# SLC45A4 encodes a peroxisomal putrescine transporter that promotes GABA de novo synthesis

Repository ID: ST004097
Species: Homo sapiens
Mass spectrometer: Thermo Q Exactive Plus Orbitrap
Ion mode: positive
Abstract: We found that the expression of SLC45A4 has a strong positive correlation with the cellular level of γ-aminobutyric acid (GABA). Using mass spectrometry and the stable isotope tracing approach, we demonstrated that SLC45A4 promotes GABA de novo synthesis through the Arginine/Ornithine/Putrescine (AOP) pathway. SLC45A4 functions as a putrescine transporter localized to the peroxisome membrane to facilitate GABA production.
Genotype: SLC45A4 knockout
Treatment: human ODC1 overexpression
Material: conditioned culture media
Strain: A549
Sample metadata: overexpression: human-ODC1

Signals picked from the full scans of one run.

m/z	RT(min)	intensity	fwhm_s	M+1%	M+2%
100.051	8.81	5.8e4	425	-	-
155.076	8.83	4.5e4	49	-	-
240.180	8.84	4.4e4	147	-	-
119.086	8.84	4.2e4	2	-	-
265.177	8.86	9.5e4	74	-	-
116.090	8.86	5.2e4	77	-	-
143.082	8.87	4.1e4	40	-	-
119.086	8.88	5.6e4	5	-	-
178.009	8.92	2.1e5	17	-	-
317.209	8.92	4.4e4	40	-	-
152.203	8.92	5.1e4	64	-	-
103.132	8.92	5.1e4	169	-	-
119.086	8.95	4.7e4	3	-	-
88.040	8.98	9.3e4	67	-	-
199.991	8.98	5.0e4	16	-	-
166.052	8.98	4.5e4	51	-	-
94.066	8.98	4.2e4	75	-	-
217.107	8.99	1.0e5	6	-	-
342.212	9.02	4.8e4	80	-	-
119.086	9.05	4.6e4	3	-	-
355.011	9.06	6.2e4	6	-	-
200.023	9.09	1.8e5	63	-	-
184.046	9.09	4.4e4	54	-	-
481.317	9.09	4.3e4	30	-	-
180.978	9.11	5.0e4	32	-	-
182.032	9.12	6.6e4	66	-	-
280.954	9.13	4.9e4	36	-	-
222.005	9.14	1.3e5	35	-	-
241.050	9.16	1.3e5	60	-	-
262.981	9.17	7.8e4	29	-	-
134.118	9.17	4.4e4	73	-	-
584.356	9.17	4.1e4	10	-	-
184.889	9.24	8.0e4	38	-	-
120.102	9.24	4.6e4	50	-	-
144.928	9.26	6.8e4	39	-	-
186.995	9.27	7.1e4	40	-	-
197.090	9.27	6.9e4	105	-	-
393.298	9.29	5.8e4	112	-	-
239.089	9.34	8.3e4	107	-	-
189.073	9.35	1.6e5	77	-	-
114.067	9.37	4.2e4	17	-	-
151.087	9.37	4.0e4	8	-	-
96.056	9.38	5.8e4	712	-	-
337.105	9.38	2.2e5	109	21	-
264.253	9.38	4.8e4	70	-	-
342.176	9.38	4.7e4	16	-	-
284.134	9.38	4.6e4	14	-	-
628.382	9.38	4.2e4	2	-	-
227.176	9.38	4.0e4	5	-	-
160.097	9.40	4.9e4	153	-	-
503.330	9.40	4.3e4	5	-	-
385.210	9.40	4.0e4	9	-	-
142.948	9.40	4.2e4	38	-	-
298.150	9.43	5.9e4	67	-	-
271.079	9.43	4.7e4	12	-	-
131.056	9.43	4.2e4	20	-	-
84.056	9.45	4.4e4	15	-	-
123.085	9.46	7.0e4	23	-	-
89.048	9.46	4.4e4	85	-	-
327.141	9.47	1.3e5	11	-	-
320.035	9.47	7.8e4	7	-	-
226.034	9.47	6.6e4	15	-	-
174.149	9.47	4.4e4	23	-	-
201.037	9.47	4.2e4	3	-	-
206.139	9.48	1.1e5	804	-	-
264.846	9.48	6.6e4	5	-	-
164.921	9.49	2.3e5	20	-	-
129.077	9.49	2.0e5	449	-	-
203.068	9.50	1.9e5	71	-	-
106.050	9.50	5.4e4	48	-	-
206.102	9.50	4.7e4	37	-	-
298.053	9.50	1.7e5	12	-	-
392.264	9.50	1.1e5	28	-	-
540.330	9.50	4.2e4	5	-	-
245.063	9.50	4.1e4	6	-	-
278.862	9.51	1.0e5	10	-	-
284.870	9.51	7.5e4	27	-	-
108.056	9.51	6.7e4	121	-	-
191.091	9.51	4.8e4	125	-	-
277.128	9.52	2.5e5	223	15	-
148.080	9.52	7.5e4	22	-	-
238.180	9.52	6.1e4	396	-	-
144.934	9.52	6.0e4	13	-	-
240.108	9.52	6.0e4	21	-	-
141.066	9.52	5.7e4	479	-	-
164.092	9.52	5.5e4	100	-	-
305.159	9.52	5.1e4	106	-	-
198.113	9.52	4.7e4	68	-	-
181.134	9.52	4.4e4	79	-	-
183.077	9.52	4.2e4	45	-	-
392.287	9.52	4.0e4	9	-	-
284.185	9.52	4.0e4	13	-	-
318.264	9.52	4.0e4	6	-	-
406.280	9.52	1.4e5	32	-	-
158.913	9.52	1.4e5	13	-	-
382.837	9.52	1.2e5	9	-	-
371.316	9.52	1.1e5	66	-	-
388.342	9.52	8.1e4	52	-	-
226.144	9.52	6.3e4	183	-	-
158.056	9.52	6.1e4	27	-	-
126.066	9.52	6.1e4	91	-	-
210.113	9.52	5.1e4	45	-	-
220.916	9.52	4.8e4	11	-	-
380.254	9.52	4.1e4	26	-	-
144.066	9.52	4.1e4	8	-	-
377.882	9.53	5.3e4	6	-	-
188.092	9.53	5.1e4	78	-	-
302.269	9.53	4.5e4	11	-	-
227.128	9.53	4.4e4	42	-	-
225.196	9.53	4.4e4	5	-	-
180.087	9.53	4.2e4	28	-	-
146.092	9.53	5.0e4	99	-	-
185.081	9.53	4.8e4	24	-	-
167.107	9.53	4.6e4	41	-	-
227.175	9.53	4.3e4	26	-	-
185.019	9.54	4.4e4	4	-	-
117.103	9.55	2.3e5	110	-	-
140.045	9.55	8.8e4	39	-	-
138.030	9.55	7.8e4	27	-	-
142.086	9.55	4.3e4	39	-	-
326.196	9.55	4.1e4	14	-	-
184.035	9.55	9.9e4	10	-	-
133.028	9.55	9.6e4	6	-	-
240.906	9.55	9.4e4	8	-	-
240.131	9.55	4.7e4	35	-	-
137.983	9.56	2.7e5	7	-	-
294.155	9.56	1.7e5	234	-	-
315.123	9.56	1.4e5	204	-	-
419.315	9.56	8.0e4	33	-	-
437.815	9.56	7.0e4	6	-	-
432.859	9.56	6.9e4	5	-	-
123.081	9.56	6.6e4	44	-	-
237.159	9.56	5.5e4	10	-	-
243.064	9.56	5.4e4	37	-	-
248.022	9.56	4.5e4	3	-	-
103.039	9.56	4.4e4	22	-	-
244.227	9.56	4.1e4	25	-	-
240.180	9.56	4.0e4	20	-	-
252.977	9.56	1.7e5	6	-	-
250.057	9.56	7.2e4	16	-	-
196.097	9.56	6.4e4	48	-	-
276.196	9.56	5.6e4	13	-	-
235.951	9.56	5.3e4	6	-	-
203.092	9.56	4.9e4	37	-	-
198.062	9.56	4.6e4	15	-	-
164.079	9.57	5.6e4	182	-	-
372.926	9.57	4.4e4	4	-	-
184.133	9.58	4.9e4	115	-	-
256.263	9.58	4.6e4	48	-	-
213.160	9.58	4.3e4	50	-	-
183.051	9.59	1.4e5	31	-	-
112.076	9.59	5.3e4	17	-	-
256.154	9.59	4.9e4	57	-	-
131.056	9.59	4.9e4	10	-	-
85.040	9.59	4.5e4	89	-	-
97.065	9.59	4.2e4	31	-	-
126.092	9.59	4.0e4	13	-	-
179.118	9.59	5.3e4	88	-	-
184.097	9.59	4.3e4	18	-	-
183.965	9.60	2.8e5	13	-	-
264.884	9.60	6.1e4	9	-	-
584.356	9.60	4.5e4	6	-	-
228.123	9.60	4.4e4	18	-	-
155.107	9.60	4.1e4	9	-	-
332.149	9.61	2.8e5	213	-	-
231.063	9.61	2.0e5	226	-	-
442.147	9.61	7.4e4	7	-	-
323.197	9.61	4.4e4	13	-	-
143.082	9.61	4.2e4	56	-	-
154.123	9.61	4.2e4	23	-	-
249.073	9.61	1.2e5	20	-	-
231.098	9.61	1.0e5	7	-	-
213.087	9.61	9.5e4	6	-	-
481.317	9.61	4.2e4	5	-	-
162.076	9.62	1.1e5	50	-	-
157.050	9.62	5.7e4	80	-	-
278.211	9.62	4.9e4	80	-	-
418.050	9.62	4.2e4	3	-	-
95.086	9.62	3.9e4	20	-	-
298.101	9.63	2.8e5	8	-	-
200.128	9.63	1.7e5	99	-	-
168.066	9.64	5.2e4	18	-	-
222.062	9.65	1.0e5	47	-	-
272.258	9.65	4.3e4	11	-	-
182.081	9.65	4.2e4	27	-	-
266.160	9.66	4.1e4	21	-	-
113.054	9.67	4.5e4	79	-	-
131.057	9.67	4.2e4	54	-	-
264.846	9.68	8.6e4	13	-	-
206.067	9.68	5.1e4	401	-	-
114.067	9.68	4.7e4	41	-	-
208.118	9.68	4.5e4	192	-	-
98.061	9.68	4.1e4	17	-	-
297.217	9.69	1.2e5	89	-	-
195.114	9.69	9.8e4	537	-	-
247.227	9.69	5.4e4	74	-	-
222.149	9.69	4.1e4	52	-	-
253.080	9.70	8.4e4	9	-	-
201.037	9.70	5.9e4	12	-	-
206.129	9.70	4.1e4	91	-	-
274.959	9.70	4.2e4	6	-	-
89.048	9.71	4.6e4	27	-	-
203.151	9.74	5.5e4	23	-	-
540.330	9.75	4.0e4	5	-	-
113.046	9.76	9.9e4	103	-	-
267.195	9.76	4.3e4	15	-	-
384.207	9.77	2.6e5	186	-	-
242.078	9.77	1.8e5	231	-	-
194.154	9.77	5.7e4	79	-	-
328.212	9.78	4.8e4	68	-	-
225.052	9.79	1.4e5	233	-	-
268.175	9.79	4.0e4	9	-	-
271.079	9.79	5.1e4	60	-	-
198.185	9.79	4.5e4	94	-	-
174.149	9.80	4.7e4	54	-	-
318.264	9.80	4.3e4	15	-	-
185.128	9.80	5.7e4	142	-	-
131.082	9.80	4.1e4	10	-	-
243.083	9.80	4.0e4	4	-	-
366.139	9.82	5.1e4	62	-	-
157.080	9.83	7.8e4	72	-	-
302.196	9.84	4.4e4	24	-	-
84.056	9.84	4.0e4	30	-	-
354.264	9.85	4.0e4	9	-	-
239.089	9.87	8.6e4	70	-	-
393.298	9.87	6.1e4	192	-	-
650.396	9.88	4.0e4	6	-	-
481.317	9.89	4.3e4	14	-	-
253.044	9.90	6.6e4	63	-	-
208.935	9.90	4.2e4	51	-	-
226.034	9.91	7.2e4	60	-	-
337.105	9.92	2.1e5	341	-	-
200.201	9.93	4.2e4	18	-	-
310.222	9.93	4.2e4	21	-	-
261.110	9.94	2.2e5	346	-	-
365.136	9.94	2.1e5	340	-	-
227.068	9.94	1.1e5	214	-	-
385.090	9.94	7.0e4	194	-	-
172.058	9.94	6.4e4	64	-	-
230.079	9.95	1.4e5	526	-	-
112.076	9.95	4.2e4	38	-	-
209.078	9.95	4.5e4	53	-	-
299.110	9.96	1.3e5	203	-	-
296.100	9.97	6.5e4	200	-	-
233.079	9.97	1.0e5	66	-	-
178.022	9.97	6.3e4	64	-	-
107.967	9.98	7.6e4	60	-	-
385.210	10.02	4.4e4	37	-	-
222.005	10.06	4.9e4	63	-	-
244.264	10.06	4.4e4	37	-	-
177.038	10.07	4.9e4	47	-	-
160.062	10.07	4.5e4	66	-	-
263.013	10.08	1.3e5	28	-	-
338.108	10.09	5.0e4	61	-	-
481.317	10.10	5.0e4	8	-	-
318.264	10.10	4.2e4	49	-	-
247.034	10.11	8.7e4	92	-	-
244.094	10.12	1.6e5	230	-	-
115.123	10.12	4.1e4	55	-	-
584.356	10.13	4.1e4	9	-	-
195.155	10.15	1.7e5	22	-	-
205.033	10.15	4.9e4	55	-	-
259.115	10.15	4.1e4	47	-	-
182.139	10.17	4.3e4	44	-	-
232.023	10.21	6.3e4	97	-	-
230.989	10.22	1.1e5	58	-	-
269.016	10.26	1.4e5	60	-	-
264.060	10.29	7.4e4	67	-	-
197.968	10.30	5.1e4	55	-	-
105.043	10.35	4.5e4	63	-	-
144.928	10.37	5.1e4	61	-	-
224.164	10.37	5.5e4	16	-	-
249.050	10.38	1.3e5	68	-	-
89.048	10.38	4.6e4	34	-	-
182.978	10.40	1.7e5	58	-	-
385.210	10.40	4.2e4	5	-	-
163.983	10.40	4.1e4	48	-	-
184.889	10.43	5.8e4	57	-	-
215.125	10.45	7.0e4	204	-	-
203.934	10.45	6.2e4	57	-	-
162.907	10.46	2.2e5	58	-	-
254.005	10.46	1.6e5	60	-	-
402.117	10.46	4.3e4	28	-	-
186.995	10.57	4.2e4	50	-	-
188.092	10.61	4.5e4	5	-	-
174.149	10.61	4.1e4	4	-	-
252.189	10.62	4.7e4	232	-	-
226.165	10.62	4.1e4	36	-	-
124.097	10.64	4.4e4	150	-	-
173.129	10.65	4.2e4	67	-	-
247.227	10.65	4.7e4	45	-	-
244.264	10.66	4.4e4	6	-	-
460.276	10.66	4.1e4	42	-	-
207.087	10.66	4.5e4	7	-	-
354.264	10.69	4.1e4	3	-	-
219.110	10.69	9.9e4	69	-	-
481.317	10.69	4.8e4	58	-	-
200.238	10.69	4.1e4	3	-	-
404.249	10.69	4.1e4	16	-	-
301.088	10.70	7.5e4	16	-	-
197.128	10.70	4.8e4	34	-	-
205.143	10.71	5.0e4	142	-	-
650.396	10.71	4.5e4	6	-	-
628.383	10.71	4.2e4	15	-	-
315.098	10.71	4.0e4	3	-	-
235.154	10.71	4.0e4	13	-	-
133.099	10.71	1.8e5	4	-	-
181.061	10.71	1.6e5	14	-	-
303.046	10.71	1.3e5	25	-	-
399.178	10.71	7.6e4	77	-	-
252.171	10.73	6.6e4	80	-	-
206.129	10.73	5.1e4	5	-	-
134.118	10.73	4.5e4	41	-	-
343.039	10.74	7.0e4	17	-	-
240.131	10.74	4.4e4	13	-	-
427.166	10.74	4.4e4	13	-	-
182.145	10.75	1.0e5	17	-	-
203.223	10.75	4.6e4	5	-	-
132.066	10.75	4.3e4	6	-	-
180.095	10.76	4.2e4	2	-	-
149.117	10.76	4.0e4	12	-	-
157.083	10.77	4.3e4	77	-	-
176.117	10.78	8.1e4	24	-	-
89.090	10.78	1.1e5	31	-	-
383.253	10.78	9.6e4	17	-	-
370.244	10.78	4.7e4	12	-	-
298.150	10.78	4.1e4	10	-	-
150.125	10.79	2.7e5	30	-	-
361.271	10.79	1.3e5	17	-	-
146.165	10.79	6.9e4	64	-	-
401.207	10.79	1.1e5	171	-	-
146.092	10.79	8.5e4	34	-	-
340.144	10.79	5.6e4	29	-	-
185.111	10.79	5.5e4	21	-	-
335.181	10.79	5.5e4	185	-	-
584.356	10.79	4.4e4	31	-	-
183.143	10.80	2.3e5	26	-	-
219.095	10.80	7.8e4	25	-	-
259.116	10.80	6.4e4	37	-	-
325.197	10.80	5.9e4	556	-	-
179.132	10.80	5.9e4	23	-	-
540.330	10.80	4.8e4	33	-	-
628.382	10.80	4.4e4	2	-	-
184.133	10.80	4.3e4	7	-	-
301.098	10.80	2.0e5	27	-	-
148.110	10.80	6.4e4	30	-	-
202.118	10.80	6.3e4	30	-	-
386.238	10.80	6.2e4	100	-	-
315.098	10.80	5.0e4	5	-	-
153.125	10.81	2.7e5	29	-	-
197.101	10.81	1.4e5	26	-	-
323.080	10.81	1.0e5	24	-	-
164.113	10.81	1.8e5	23	-	-
131.111	10.81	1.6e5	28	-	-
264.253	10.81	4.4e4	32	-	-
318.264	10.81	4.3e4	10	-	-
112.087	10.82	1.2e5	29	-	-
129.114	10.82	9.4e4	30	-	-
116.101	10.82	4.3e4	15	-	-
177.108	10.83	9.8e4	17	-	-
128.082	10.83	4.4e4	20	-	-
133.099	10.83	2.2e5	9	-	-
157.170	10.83	5.0e4	218	-	-
244.263	10.83	4.3e4	35	-	-
85.040	10.83	4.2e4	8	-	-
180.108	10.84	1.4e5	33	-	-
120.095	10.84	6.7e4	33	-	-
237.133	10.84	5.1e4	117	-	-
362.125	10.84	4.9e4	25	-	-
293.116	10.85	5.2e4	26	-	-
112.076	10.85	4.1e4	4	-	-
420.279	10.85	7.2e4	87	-	-
355.233	10.85	4.8e4	170	-	-
115.123	10.86	4.8e4	142	-	-
268.176	10.86	4.3e4	11	-	-
222.149	10.86	4.1e4	7	-	-
119.072	10.86	4.1e4	16	-	-
120.066	10.87	4.4e4	69	-	-
181.217	10.88	1.5e5	18	-	-
564.359	10.88	5.1e4	61	-	-
133.112	10.88	7.5e4	28	-	-
138.066	10.88	4.0e4	14	-	-
584.356	10.89	5.2e4	19	-	-
84.056	10.89	4.3e4	11	-	-
338.108	10.89	4.2e4	9	-	-
136.111	10.90	1.4e5	26	-	-
298.150	10.90	4.6e4	7	-	-
309.217	10.90	4.5e4	27	-	-
133.061	10.91	4.0e4	2	-	-
460.276	10.92	4.8e4	55	-	-
268.176	10.92	4.2e4	6	-	-
133.099	10.92	2.4e5	4	-	-
181.062	10.92	1.1e5	10	-	-
264.253	10.92	4.4e4	5	-	-
132.066	10.92	4.3e4	24	-	-
98.061	10.92	4.2e4	10	-	-
650.396	10.93	4.8e4	17	-	-
310.222	10.93	4.5e4	56	-	-
105.043	10.93	4.3e4	20	-	-
160.062	10.94	4.1e4	6	-	-
